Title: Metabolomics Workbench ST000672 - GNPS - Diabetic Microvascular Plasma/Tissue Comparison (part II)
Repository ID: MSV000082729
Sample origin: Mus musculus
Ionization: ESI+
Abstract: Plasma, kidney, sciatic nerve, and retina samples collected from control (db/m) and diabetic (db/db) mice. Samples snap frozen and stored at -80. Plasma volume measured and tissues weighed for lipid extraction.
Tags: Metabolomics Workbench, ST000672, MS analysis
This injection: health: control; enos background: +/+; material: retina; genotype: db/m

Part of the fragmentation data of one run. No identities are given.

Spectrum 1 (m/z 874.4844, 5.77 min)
787.4554 100
874.4728 62
367.1952 25
184.0740 19
503.1839 10
651.5336 7
185.0769 6
651.5573 4
689.6378 3

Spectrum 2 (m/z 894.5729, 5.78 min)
894.5729 100
836.5220 36
695.5007 33
651.5344 3
184.0721 2
834.5069 2
807.5743 2
711.4923 2
354.2715 1
876.5776 1
835.4504 1
385.2637 1
835.5007 1

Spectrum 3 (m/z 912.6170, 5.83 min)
854.5668 100
727.5623 74
184.0728 8
726.5512 4
813.5359 4
628.5309 3

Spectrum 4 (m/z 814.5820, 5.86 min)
629.5415 100
673.5105 22
628.5381 21
627.5324 15
342.3098 6
341.3052 5
672.5048 3
343.3119 3
756.5516 2

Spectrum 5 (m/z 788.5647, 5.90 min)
647.5011 100
603.5344 11

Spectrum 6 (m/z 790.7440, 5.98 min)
649.5093 100
369.3519 38
605.5419 18
404.3881 13
648.5064 9
184.0730 8
703.5729 7
647.5011 7
732.5517 6
651.5329 2
604.5344 2

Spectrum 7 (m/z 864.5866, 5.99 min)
723.5328 100
806.5679 26
184.0732 4
679.5626 4
385.2737 3

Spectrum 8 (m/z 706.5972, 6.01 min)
184.0734 100
577.5190 61
704.2875 9
125.0005 8
185.0753 3
86.0984 3
496.3397 3
186.0784 2
689.5093 2

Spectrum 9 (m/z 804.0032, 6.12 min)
184.0736 100
783.5662 62
413.2670 46
662.5261 29
784.5813 29
745.4767 27
782.5627 26
728.5196 18
803.9944 16
759.4407 16
782.5950 12
732.5496 12
744.4741 11
623.5068 10
478.3161 10
414.2716 10
778.5392 8
662.4965 7
706.5329 7
367.1990 6
185.0771 6
783.6010 5
759.4189 5
782.9984 4
301.1354 4
760.4235 4
628.5237 4
623.5209 4

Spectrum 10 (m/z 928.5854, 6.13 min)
928.5815 100
869.5073 13
745.5166 13
723.5405 1

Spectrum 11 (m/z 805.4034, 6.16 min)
184.0734 100
651.5372 29
746.4796 18
367.1901 17
802.9846 16
782.5499 14
732.5493 11
664.5208 11
621.4859 9
802.4982 9
478.3224 9
623.4893 8
706.5510 8
732.5321 8
550.3282 8
760.4183 7
185.0774 7
625.5297 7
622.4825 7
645.4810 7
622.5024 7
745.4796 6
782.5936 6
788.5314 6
503.1863 6
706.5240 5
803.4670 5
786.5917 5

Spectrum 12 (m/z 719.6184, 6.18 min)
184.0739 100
185.0775 32
186.0785 15
701.5878 5
124.9995 3
717.3076 2

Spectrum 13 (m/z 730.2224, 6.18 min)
184.0733 100
185.0772 11
712.5813 6
728.2603 3
125.0002 3

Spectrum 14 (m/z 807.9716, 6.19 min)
184.0732 100
185.0759 27
125.0003 8
804.9915 6
86.0982 3

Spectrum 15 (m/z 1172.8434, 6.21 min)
806.5693 100
807.5662 52
732.5507 43
733.5550 20
184.0720 9
1172.8440 5
764.5264 5
754.5336 5
808.6028 3
804.0201 3
623.5098 2

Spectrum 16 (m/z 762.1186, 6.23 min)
184.0735 100
577.5218 24
621.4777 16
185.0791 12
186.0786 11
623.4885 9
624.4959 7
623.5123 7
124.9972 5
187.0793 4
717.5919 4
625.5192 4
621.4932 3

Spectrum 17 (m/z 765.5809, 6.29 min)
624.5045 100
623.5023 22
580.5380 4

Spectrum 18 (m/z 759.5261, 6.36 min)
184.0730 100
185.0757 36
757.1485 11
125.0000 7
86.0979 2

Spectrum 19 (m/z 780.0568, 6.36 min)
759.5768 100
184.0710 81
760.5699 48
597.4842 43
758.5612 37
721.5563 26
638.5197 24
721.4786 24
185.0754 16
758.5919 15
732.5490 14
624.4953 12
778.0386 10
638.5441 9
733.5465 8
778.1036 7
721.4451 7
734.5710 5
637.5432 5
624.5187 5
754.5598 4
746.4901 4
733.5626 4
720.5474 4
624.5518 4
575.5164 4
86.0994 3
146.9776 3

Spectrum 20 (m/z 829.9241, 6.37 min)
770.4721 100
646.4947 84
809.5871 51
184.0726 37
601.5204 28
805.5444 24
810.5829 22
624.5042 20
807.5847 14
742.5113 13
601.4925 12
185.0695 11
742.5453 10
600.5145 10
783.5759 9
741.5066 9
808.5737 7
794.6196 7
786.4330 7
645.4749 6
808.5958 6
314.2684 6
805.5565 5
782.5490 5
742.5690 5
656.5684 4
146.9870 4
621.4932 3

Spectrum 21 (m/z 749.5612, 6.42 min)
386.2778 100
385.2737 78
608.5117 61
364.2614 47
365.2643 35
360.2604 25
359.2577 22
390.2765 17
391.2810 15
731.5191 9
509.2860 7
607.5068 4
266.2841 4
508.2825 4
747.1349 3
279.2691 3
184.0731 3
280.2715 3
483.2724 3
362.2778 3
267.2872 2
361.2749 2

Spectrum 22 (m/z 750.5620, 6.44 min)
609.5184 100
386.2779 64
387.2803 55
385.2723 33
365.2657 26
364.2616 22
366.2655 16
184.0730 8
732.5262 7
391.2798 5
360.2613 5
509.2870 5
361.2668 4
608.5059 4
510.2864 4
279.2697 4
280.2711 3
748.1382 2
390.2792 2
266.2848 2
359.2605 2

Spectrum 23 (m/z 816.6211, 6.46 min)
675.5319 100
758.5679 16
184.0736 2
631.5634 2

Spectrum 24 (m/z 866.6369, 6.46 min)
725.5479 100
808.5832 26
681.5782 4
184.0734 3

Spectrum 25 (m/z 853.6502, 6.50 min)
766.5334 100
625.5152 92
184.0735 8
339.2860 7
784.6097 4
668.5770 2
652.5595 2

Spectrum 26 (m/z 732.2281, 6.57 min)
184.0732 100
185.0760 19
714.5968 5
124.9999 5
730.2600 3

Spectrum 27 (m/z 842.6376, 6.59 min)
784.5821 100
701.5493 34
184.0737 11
657.5731 8

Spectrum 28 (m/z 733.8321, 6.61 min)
184.0731 100
185.0761 39
186.0775 17
715.6006 7
731.2714 4
125.0002 4

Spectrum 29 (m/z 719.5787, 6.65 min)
719.5688 100
578.5233 59
184.0729 15
577.5233 5
185.0755 3

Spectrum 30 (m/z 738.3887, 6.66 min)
184.0735 100
186.0786 50
185.0762 50
187.0810 13
734.5643 8
735.5707 5

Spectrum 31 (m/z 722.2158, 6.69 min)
581.5351 100
184.0759 63
359.2520 60
577.5266 40
553.4996 31
364.2586 28
361.2695 25
551.4858 16
185.0862 14
184.0645 9
692.5190 9
170.0601 4

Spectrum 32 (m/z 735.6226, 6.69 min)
184.0725 100
185.0747 39
733.2273 17
124.9999 11
184.8577 7
497.3412 6
184.9627 5
86.0982 5
496.3387 4
479.3302 4
552.5045 3
166.0625 2
478.3270 2

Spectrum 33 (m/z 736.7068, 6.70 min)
184.0727 100
185.0753 58
186.0771 36
734.2254 12
124.9999 9
86.0979 3
497.3433 3
498.3435 3

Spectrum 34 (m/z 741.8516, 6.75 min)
600.5091 100
184.0740 31
734.5844 31
682.5479 21
682.4979 19
599.5046 17
601.5316 14
186.0845 14
552.4977 12
284.2657 12
283.2567 10
734.5555 9
626.5270 9
314.2930 8
552.5143 8
551.4922 8
189.0813 6
313.2692 6
682.4830 6
484.3325 5
600.4693 3
132.0971 3

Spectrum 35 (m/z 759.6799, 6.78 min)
184.0733 100
185.0765 20
735.5682 4
757.5415 4
756.5422 4
125.0000 3
186.0777 3
757.5691 3
756.5717 2

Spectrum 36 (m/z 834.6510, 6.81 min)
184.0731 100
831.9354 29
125.0004 12
524.3700 8
184.8587 8
185.0658 6
185.1692 6
184.9650 5
86.0984 5
550.3266 4
651.5331 3
506.3592 3
166.0633 3

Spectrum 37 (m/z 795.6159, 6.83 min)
654.5425 100
653.5400 24
652.5358 23

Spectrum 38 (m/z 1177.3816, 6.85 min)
760.5859 100
834.6043 55
184.0719 23
786.6055 19
834.5791 11
792.5374 11
1177.3728 8
652.5522 8
760.5488 7
784.5630 4
748.5673 4
761.5811 2

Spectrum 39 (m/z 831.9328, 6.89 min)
811.6097 100
810.6045 81
184.0736 74
812.6054 43
603.5289 34
788.4605 26
185.0791 24
786.5969 18
186.0770 17
744.5390 13
368.2037 11
367.1976 11
773.5051 11
788.4201 9
744.5161 8

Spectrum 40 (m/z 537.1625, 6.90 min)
537.1668 100
282.0523 49
281.0521 36
504.1099 28
520.1411 20
416.0366 18
327.9675 9
326.9695 9
147.0658 8
342.0204 5
341.0200 4
415.0369 4
148.0677 4
221.0862 3
266.0216 3
265.0197 2
298.0792 2
520.1103 1
222.0923 1
207.0307 1
300.0612 1

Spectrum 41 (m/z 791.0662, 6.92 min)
605.5472 100
184.0728 96
651.5342 80
649.5116 72
186.0775 44
606.5471 34
650.5189 29
185.0754 28
187.0796 12
747.4720 8
652.5540 7
747.5122 6
124.9994 6
667.5417 6

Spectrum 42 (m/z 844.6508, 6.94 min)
786.5987 100
844.6472 23
184.0737 12
659.5972 11
761.5841 8
703.5621 6
835.6000 3
836.6049 3

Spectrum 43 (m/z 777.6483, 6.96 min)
777.6384 100
636.5400 70
184.0732 62
414.3082 60
386.2774 53
385.2737 42
413.3048 41
392.2907 30
364.2617 25
393.2957 20
365.2649 16
759.5551 9
768.5502 7
627.5344 6
769.5557 6
628.5413 5
537.3163 5
635.5407 5
509.2860 4
536.3158 3
307.3006 2
294.3162 2
508.2848 2
388.2897 2
775.0724 2
387.2857 2
279.2704 2

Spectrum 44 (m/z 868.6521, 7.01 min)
810.5996 100
868.6531 22
184.0735 10
683.5964 2

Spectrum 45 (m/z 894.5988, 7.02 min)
836.6123 100
753.5803 19
811.6025 11
184.0737 11
835.6071 5
810.5963 2
807.5633 2

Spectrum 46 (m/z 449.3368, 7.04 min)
449.3366 100
59.0626 81
407.3768 6
350.3392 4

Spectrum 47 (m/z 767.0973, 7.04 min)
184.0743 100
626.5233 63
625.5275 57
652.5406 42
651.5360 34
625.4991 28
707.5024 24
627.5331 22
478.3338 20
750.4911 12
388.2863 11
603.5300 11
581.5394 10
749.5421 9
626.5592 8
625.5608 8
479.3363 8
578.5361 8
389.2825 7
478.3141 7
749.5015 6
313.2673 6
627.5612 5
125.0118 5
651.5602 5
185.0709 4
388.2946 4
131.0909 4

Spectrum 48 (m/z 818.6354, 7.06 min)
760.5830 100
677.5461 25
184.0733 15
633.5805 10

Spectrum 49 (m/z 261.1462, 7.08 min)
98.9766 100
99.9807 30
140.0009 26
160.0359 23
219.1217 22
141.0049 22
160.0027 21
201.0587 18
159.0333 16
158.9985 15
141.0387 9
201.0918 8
244.1173 7
141.0544 6
54.9869 5
226.1873 5
177.0412 4
220.0980 4
200.0564 4
243.1826 3
160.0477 3
202.1088 3
76.0462 2

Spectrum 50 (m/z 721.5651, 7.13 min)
580.5349 100
184.0723 55
185.0761 12
579.5301 7
186.0759 5
606.5541 3

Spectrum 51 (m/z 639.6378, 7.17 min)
639.6362 100
88.1135 38
534.5222 14
552.5328 7
264.2680 6
534.5437 4
604.4944 2
501.4576 1
252.2605 1
552.5214 1
516.5363 1
